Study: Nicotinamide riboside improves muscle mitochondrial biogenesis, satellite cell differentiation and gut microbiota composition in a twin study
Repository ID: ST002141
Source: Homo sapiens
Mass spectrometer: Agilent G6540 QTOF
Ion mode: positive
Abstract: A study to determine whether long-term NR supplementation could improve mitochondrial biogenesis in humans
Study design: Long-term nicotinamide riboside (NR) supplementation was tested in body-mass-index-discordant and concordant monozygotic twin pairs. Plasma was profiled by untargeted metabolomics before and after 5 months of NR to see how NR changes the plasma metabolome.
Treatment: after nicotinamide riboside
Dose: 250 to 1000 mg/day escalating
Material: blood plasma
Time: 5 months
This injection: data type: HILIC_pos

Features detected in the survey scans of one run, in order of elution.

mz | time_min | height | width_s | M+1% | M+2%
169.133 | 2.84 | 3.8e2 | 5 | - | -
932.533 | 2.84 | 3.7e2 | 3 | - | -
887.566 | 2.85 | 5.3e2 | 5 | 45 | -
172.098 | 2.85 | 4.6e2 | 5 | - | -
142.100 | 2.85 | 3.8e2 | 5 | - | -
663.454 | 2.86 | 2.2e3 | 105 | - | -
276.196 | 2.86 | 1.1e3 | 20 | - | -
625.518 | 2.86 | 6.8e2 | 7 | 55 | -
557.445 | 2.86 | 6.3e2 | 57 | - | -
265.115 | 2.86 | 5.3e2 | 10 | - | -
155.117 | 2.86 | 5.1e2 | 6 | - | -
234.220 | 2.86 | 4.5e2 | 4 | - | -
62.929 | 2.86 | 4.2e2 | 9 | - | -
252.207 | 2.86 | 4.1e2 | 7 | - | -
255.207 | 2.86 | 3.9e2 | 13 | - | -
145.985 | 2.87 | 8.2e2 | 5 | - | -
497.424 | 2.87 | 7.8e2 | 34 | - | -
147.983 | 2.87 | 4.3e2 | 11 | - | -
322.284 | 2.88 | 6.1e2 | 6 | - | -
239.148 | 2.89 | 6.6e2 | 7 | - | -
601.470 | 2.89 | 5.1e2 | 16 | - | -
174.125 | 2.89 | 3.8e2 | 10 | - | -
623.501 | 2.90 | 6.3e2 | 6 | - | -
171.150 | 2.90 | 4.5e2 | 6 | - | -
760.579 | 2.90 | 4.3e2 | 12 | - | -
117.138 | 2.90 | 3.9e2 | 2 | - | -
453.395 | 2.91 | 7.4e2 | 12 | - | -
707.491 | 2.91 | 7.4e2 | 72 | - | -
193.142 | 2.91 | 5.6e2 | 30 | - | -
905.514 | 2.91 | 5.3e2 | 6 | - | -
180.101 | 2.91 | 5.2e2 | 5 | - | -
300.202 | 2.91 | 5.1e2 | 20 | - | -
59.060 | 2.91 | 4.4e2 | 18 | - | -
450.320 | 2.91 | 4.3e2 | 6 | - | -
453.346 | 2.91 | 4.2e2 | 3 | - | -
319.284 | 2.92 | 5.7e2 | 5 | - | -
195.149 | 2.92 | 5.2e2 | 17 | - | -
410.347 | 2.92 | 4.7e2 | 15 | - | -
142.097 | 2.92 | 4.5e2 | 7 | - | -
150.126 | 2.92 | 4.5e2 | 3 | - | -
109.076 | 2.93 | 8.4e2 | 10 | - | -
289.291 | 2.93 | 3.8e2 | 8 | - | -
145.133 | 2.94 | 1.6e3 | 4 | - | -
537.535 | 2.94 | 1.3e3 | 38 | - | -
325.200 | 2.94 | 4.6e2 | 7 | - | -
283.175 | 2.94 | 4.3e2 | 3 | - | -
176.141 | 2.94 | 3.9e2 | 9 | - | -
198.161 | 2.94 | 3.8e2 | 5 | - | -
244.191 | 2.95 | 1.1e3 | 54 | - | -
881.515 | 2.95 | 7.6e2 | 6 | 64 | -
226.182 | 2.95 | 6.0e2 | 7 | - | -
585.475 | 2.95 | 4.4e2 | 24 | - | -
599.503 | 2.96 | 1.3e3 | 5 | - | -
679.512 | 2.96 | 5.5e2 | 22 | - | -
158.067 | 2.96 | 5.1e2 | 20 | - | -
199.181 | 2.96 | 3.8e2 | 15 | - | -
311.314 | 2.97 | 1.1e3 | 18 | - | -
286.141 | 2.97 | 1.1e3 | 4 | - | -
409.372 | 2.97 | 7.5e2 | 39 | - | -
242.221 | 2.97 | 4.7e2 | 6 | - | -
333.300 | 2.98 | 8.6e2 | 29 | 31 | -
234.221 | 2.98 | 7.8e2 | 6 | - | -
309.300 | 2.98 | 5.2e2 | 6 | - | -
213.196 | 2.98 | 5.1e2 | 4 | - | -
408.332 | 2.98 | 4.3e2 | 4 | - | -
520.335 | 2.98 | 4.2e2 | 20 | - | -
903.492 | 2.98 | 3.8e2 | 4 | - | -
538.539 | 2.99 | 4.8e2 | 15 | - | -
428.378 | 2.99 | 4.3e2 | 4 | - | -
498.399 | 3.00 | 4.0e2 | 10 | - | -
239.149 | 3.01 | 6.8e2 | 21 | - | -
454.369 | 3.01 | 6.6e2 | 5 | - | -
386.122 | 3.01 | 5.3e2 | 21 | - | -
484.384 | 3.01 | 4.9e2 | 7 | - | -
364.307 | 3.01 | 3.8e2 | 6 | - | -
336.313 | 3.02 | 8.8e2 | 9 | - | -
257.222 | 3.02 | 6.6e2 | 12 | - | -
365.343 | 3.02 | 5.1e2 | 20 | - | -
171.148 | 3.02 | 5.1e2 | 5 | - | -
89.059 | 3.02 | 4.8e2 | 4 | - | -
267.175 | 3.02 | 4.3e2 | 4 | - | -
162.014 | 3.03 | 6.7e2 | 6 | - | -
229.199 | 3.03 | 5.3e2 | 16 | - | -
210.158 | 3.03 | 5.2e2 | 13 | - | -
391.339 | 3.03 | 3.8e2 | 7 | - | -
114.092 | 3.04 | 5.7e2 | 10 | - | -
162.128 | 3.04 | 5.0e2 | 7 | - | -
528.434 | 3.04 | 4.8e2 | 12 | - | -
708.494 | 3.04 | 3.9e2 | 10 | - | -
187.059 | 3.05 | 8.6e2 | 2 | - | -
229.195 | 3.05 | 5.9e2 | 4 | - | -
197.128 | 3.05 | 5.3e2 | 9 | - | -
746.559 | 3.05 | 4.1e2 | 11 | - | -
407.336 | 3.05 | 3.7e2 | 3 | - | -
337.142 | 3.06 | 7.4e2 | 7 | - | -
628.500 | 3.06 | 7.0e2 | 26 | - | -
322.282 | 3.06 | 5.6e2 | 12 | - | -
301.120 | 3.06 | 5.4e2 | 5 | - | -
688.521 | 3.06 | 4.3e2 | 21 | - | -
251.157 | 3.06 | 4.1e2 | 4 | - | -
